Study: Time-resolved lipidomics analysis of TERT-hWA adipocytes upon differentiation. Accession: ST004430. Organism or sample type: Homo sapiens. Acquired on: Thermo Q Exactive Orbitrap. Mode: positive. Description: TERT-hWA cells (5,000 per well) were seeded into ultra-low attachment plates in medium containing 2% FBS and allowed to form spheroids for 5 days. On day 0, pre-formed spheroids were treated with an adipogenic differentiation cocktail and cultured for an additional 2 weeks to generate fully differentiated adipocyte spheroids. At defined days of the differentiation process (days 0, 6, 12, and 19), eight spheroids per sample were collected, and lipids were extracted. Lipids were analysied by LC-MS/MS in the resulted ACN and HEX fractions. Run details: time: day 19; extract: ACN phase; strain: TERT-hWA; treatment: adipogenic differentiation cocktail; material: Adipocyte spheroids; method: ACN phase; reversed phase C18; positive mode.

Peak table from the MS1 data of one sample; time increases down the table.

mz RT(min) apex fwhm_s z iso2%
384.3475 24.72 4.5e4 34 - -
682.8072 24.76 1.3e5 884 - -
352.1032 24.76 5.7e4 45 - -
409.2722 24.76 5.2e4 21 - -
803.5448 24.76 4.7e4 19 - -
456.2304 24.81 5.1e4 29 - -
288.2173 24.85 5.3e4 24 - -
330.2641 24.85 4.7e4 26 - -
289.1777 24.90 6.8e4 259 - -
283.1755 24.90 6.2e4 66 - -
346.0321 24.90 5.1e4 48 - -
385.2928 24.90 5.0e4 24 - -
407.2795 24.94 5.3e4 64 - -
257.2114 24.94 4.5e4 37 - -
301.1633 24.98 4.9e4 310 - -
477.3333 25.03 6.9e4 222 - -
463.1315 25.03 4.6e4 45 - -
439.8726 25.07 5.6e4 40 - -
307.1895 25.07 4.6e4 21 - -
371.1015 25.07 4.5e4 26 - -
326.2544 25.12 5.4e4 260 - -
279.1939 25.12 5.0e4 19 - -
257.1747 25.12 5.0e4 42 - -
273.1391 25.12 4.6e4 32 - -
311.2948 25.12 4.6e4 16 - -
280.1757 25.12 4.1e4 26 - -
355.1735 25.16 4.9e4 19 - -
555.4666 25.16 4.8e4 29 - -
329.2304 25.21 7.3e4 156 - -
327.3820 25.21 5.5e4 124 - -
300.1811 25.25 5.7e4 175 - -
319.2847 25.29 6.5e4 161 - -
448.3510 25.29 5.8e4 37 - -
336.2384 25.29 4.6e4 61 - -
357.2040 25.34 5.9e4 50 - -
309.2839 25.34 5.7e4 93 - -
341.2666 25.34 4.9e4 13 - -
328.2486 25.34 4.8e4 32 - -
380.2285 25.34 4.6e4 58 - -
276.1810 25.38 6.1e4 172 - -
286.1654 25.38 5.5e4 26 - -
538.1460 25.38 5.1e4 90 - -
585.4769 25.38 5.0e4 26 - -
281.2110 25.38 4.5e4 56 - -
441.2107 25.43 5.7e4 116 - -
478.9276 25.47 5.1e4 34 - -
322.2957 25.47 4.7e4 29 - -
306.2428 25.51 6.6e4 1139 - -
276.1447 25.51 6.4e4 37 - -
369.2978 25.51 5.1e4 50 - -
310.9134 25.51 4.7e4 19 - -
330.2640 25.51 4.5e4 24 - -
334.3319 25.56 4.9e4 40 - -
524.3957 25.56 4.8e4 26 - -
304.2124 25.56 4.7e4 42 - -
268.1992 25.56 4.6e4 24 - -
279.1940 25.60 4.5e4 40 - -
346.0321 25.60 4.2e4 26 - -
268.2122 25.69 1.1e5 1072 - -
274.1715 25.69 5.6e4 21 - -
300.1812 25.69 5.1e4 37 - -
305.1723 25.69 5.0e4 50 - -
329.2305 25.69 4.9e4 32 - -
498.4008 25.69 4.9e4 50 - -
310.2006 25.73 6.6e4 69 - -
563.8224 25.73 6.1e4 79 - -
258.2069 25.73 5.3e4 42 - -
567.8928 25.73 4.9e4 40 - -
344.1859 25.73 4.9e4 29 - -
309.2838 25.78 5.4e4 18 - -
365.1938 25.78 5.0e4 21 - -
307.3043 25.78 4.9e4 21 - -
334.2954 25.78 4.5e4 34 - -
257.2114 25.78 4.4e4 26 - -
381.3413 25.82 5.7e4 161 - -
536.8035 25.82 5.4e4 66 - -
400.1683 25.82 4.1e4 21 - -
375.2144 25.87 5.2e4 58 - -
606.7880 25.87 4.5e4 18 - -
670.8382 25.91 6.3e4 108 - -
326.2544 25.95 4.8e4 45 - -
391.3112 25.95 4.6e4 21 - -
402.3583 26.00 5.5e4 373 - -
261.1313 26.04 6.2e4 709 - -
353.2304 26.04 5.6e4 56 - -
334.2953 26.04 4.7e4 21 - -
644.4954 26.09 1.2e5 845 - -
337.2352 26.09 9.6e4 938 - -
420.9687 26.09 8.7e4 578 - -
286.1652 26.09 5.5e4 42 - -
291.1569 26.09 5.3e4 69 - -
680.8671 26.13 6.2e4 190 - -
555.4665 26.13 5.6e4 32 - -
568.3253 26.17 4.7e4 32 - -
312.3629 26.22 5.4e4 69 - -
427.2462 26.26 6.3e4 50 - -
601.4721 26.26 5.6e4 90 - -
310.9134 26.26 4.9e4 29 - -
638.6570 26.26 4.6e4 29 - -
385.2928 26.26 4.4e4 32 - -
429.3195 26.31 6.9e4 95 - -
457.3504 26.31 5.1e4 19 - -
329.2302 26.35 6.3e4 19 - -
378.3216 26.35 5.5e4 56 - -
478.9275 26.35 5.0e4 29 - -
314.2693 26.39 1.7e5 978 - -
324.2750 26.39 1.5e5 794 - -
371.1015 26.39 5.5e4 66 - -
274.1715 26.39 5.4e4 21 - -
384.3478 26.44 4.9e4 11 - -
309.2838 26.48 6.7e4 85 - -
456.2304 26.48 5.8e4 103 - -
460.3060 26.48 5.5e4 21 - -
276.2618 26.53 5.1e4 45 - -
659.5139 26.53 4.6e4 24 - -
665.4615 26.62 7.1e4 333 - -
271.1897 26.66 8.5e4 877 - -
267.2320 26.66 7.0e4 376 - -
304.2125 26.66 5.1e4 50 - -
290.2774 26.66 5.0e4 82 - -
270.2795 26.70 1.1e5 1173 - -
327.3820 26.70 5.6e4 24 - -
422.3270 26.75 1.5e5 728 - -
562.5207 26.75 9.0e4 408 - -
310.2006 26.75 8.2e4 74 - -
352.2339 26.75 6.3e4 420 - -
439.8726 26.75 5.5e4 40 - -
253.1205 26.75 5.1e4 19 - -
263.0818 26.75 5.0e4 21 - -
462.1473 26.79 9.3e4 357 - -
362.2276 26.79 5.3e4 53 - -
405.2641 26.79 5.1e4 66 - -
292.1757 26.79 4.8e4 24 - -
493.4450 26.84 6.4e4 169 - -
307.3042 26.88 6.1e4 58 - -
261.2429 26.92 1.3e5 770 - -
253.2165 26.92 8.9e4 696 - -
638.6571 26.92 5.3e4 42 - -
322.2957 26.92 4.8e4 21 - -
335.2215 26.97 1.4e5 765 - -
448.3510 26.97 7.2e4 360 - -
273.1390 26.97 6.2e4 53 - -
272.2587 26.97 5.4e4 63 - -
601.4718 26.97 5.2e4 26 - -
536.8038 26.97 5.0e4 29 - -
492.4420 27.01 1.6e5 370 - -
285.2427 27.01 7.9e4 933 - -
268.1757 27.01 7.9e4 893 - -
538.1644 27.01 7.2e4 640 - -
271.2272 27.01 7.1e4 977 - -
305.1723 27.01 6.1e4 45 - -
403.2332 27.06 1.8e5 749 - -
433.3319 27.06 1.3e5 545 - -
301.9007 27.06 1.2e5 746 - -
260.1497 27.06 1.1e5 579 - -
287.9619 27.06 1.1e5 447 - -
257.0999 27.06 9.0e4 760 - -
321.2407 27.06 8.4e4 601 - -
311.2948 27.06 5.7e4 98 - -
357.2039 27.06 5.3e4 56 - -
419.3522 27.06 5.2e4 37 - -
389.2690 27.06 5.2e4 42 - -
415.3167 27.06 4.8e4 21 - -
284.2952 27.10 1.5e5 1040 - -
290.1602 27.10 1.1e5 587 - -
313.2740 27.10 1.1e5 656 - -
276.1447 27.10 6.0e4 111 - -
363.3110 27.10 4.5e4 21 - -
524.8346 27.14 6.2e4 175 - -
300.2538 27.14 5.0e4 40 - -
332.2067 27.19 1.3e5 630 - -
291.8718 27.19 5.9e4 98 - -
288.2172 27.19 5.8e4 227 - -
334.8374 27.19 5.6e4 103 - -
402.3583 27.19 5.4e4 48 - -
405.2642 27.19 5.4e4 48 - -
297.2057 27.19 4.9e4 61 - -
359.8593 27.23 7.0e4 312 - -
468.8157 27.23 7.0e4 548 - -
764.5752 27.28 1.8e5 484 1 -
347.8905 27.28 8.4e4 175 - -
386.9190 27.28 7.7e4 209 - -
310.2231 27.28 6.8e4 465 - -
415.8781 27.28 6.2e4 50 - -
287.1478 27.28 6.0e4 40 - -
391.3112 27.28 5.9e4 238 - -
355.2821 27.28 5.3e4 34 - -
280.1757 27.28 5.3e4 93 - -
384.3475 27.28 5.0e4 37 - -
666.6880 27.28 4.7e4 18 - -
475.4155 27.32 1.8e5 460 1 -
420.3197 27.32 1.7e5 534 - -
257.1903 27.32 1.3e5 601 - -
353.1576 27.32 8.3e4 738 - -
456.8475 27.32 7.6e4 283 - -
278.1604 27.32 5.9e4 18 - -
538.8007 27.32 4.5e4 21 - -
531.4781 27.36 8.2e4 463 - -
402.8249 27.36 7.9e4 540 - -
322.8687 27.36 6.5e4 140 - -
